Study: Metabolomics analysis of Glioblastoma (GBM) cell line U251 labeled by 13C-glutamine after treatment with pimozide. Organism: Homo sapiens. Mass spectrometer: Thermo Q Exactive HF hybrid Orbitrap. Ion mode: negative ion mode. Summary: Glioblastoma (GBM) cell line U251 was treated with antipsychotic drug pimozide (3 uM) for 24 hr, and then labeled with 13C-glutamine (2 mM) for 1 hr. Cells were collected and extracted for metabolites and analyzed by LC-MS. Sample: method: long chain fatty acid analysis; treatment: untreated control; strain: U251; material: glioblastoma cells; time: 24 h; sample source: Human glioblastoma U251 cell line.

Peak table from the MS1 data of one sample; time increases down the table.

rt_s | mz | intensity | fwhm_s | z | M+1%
918 | 761.523 | 6.9e4 | 35 | - | -
918 | 293.249 | 3.6e5 | 3 | 1 | 21
918 | 431.190 | 2.0e5 | 3 | - | -
918 | 428.317 | 1.2e5 | 3 | - | -
918 | 194.989 | 9.6e4 | 59 | - | -
918 | 481.255 | 9.7e4 | 3 | - | -
918 | 244.987 | 6.1e4 | 58 | - | -
918 | 372.312 | 6.5e4 | 3 | - | -
919 | 315.255 | 2.1e5 | 4 | 1 | 22
919 | 337.237 | 1.2e5 | 7 | - | -
919 | 351.252 | 8.2e4 | 4 | - | -
919 | 764.510 | 7.0e4 | 7 | 1 | 55
920 | 341.271 | 6.5e4 | 3 | - | -
921 | 499.365 | 2.8e5 | 3 | 1 | 31
921 | 613.398 | 1.9e5 | 3 | - | -
922 | 469.390 | 7.6e4 | 3 | 1 | 37
922 | 381.174 | 6.4e4 | 3 | - | -
922 | 283.254 | 2.4e5 | 3 | 1 | 11
922 | 614.401 | 6.7e4 | 3 | 1 | 27
923 | 697.513 | 7.0e4 | 16 | - | -
923 | 475.365 | 2.9e5 | 3 | 1 | 29
923 | 299.260 | 2.8e5 | 3 | 1 | 21
923 | 610.447 | 3.3e5 | 3 | - | -
924 | 611.451 | 1.1e5 | 3 | 1 | 26
924 | 624.463 | 1.6e5 | 3 | - | -
924 | 429.323 | 1.0e5 | 3 | - | -
924 | 424.380 | 9.6e4 | 3 | 1 | 28
924 | 678.399 | 8.7e4 | 10 | - | -
924 | 394.333 | 6.4e4 | 6 | - | -
924 | 444.347 | 7.8e4 | 3 | - | -
925 | 380.318 | 7.8e4 | 3 | - | -
925 | 442.341 | 9.6e4 | 3 | - | -
925 | 464.337 | 6.5e4 | 3 | - | -
925 | 443.343 | 1.3e5 | 3 | - | -
925 | 441.339 | 1.7e5 | 3 | - | -
926 | 327.290 | 1.3e5 | 3 | 1 | 23
927 | 283.266 | 4.2e5 | 8 | 1 | 22
927 | 387.312 | 1.0e5 | 3 | 1 | 30
927 | 373.297 | 9.5e4 | 3 | - | -
928 | 391.268 | 2.2e5 | 5 | - | -
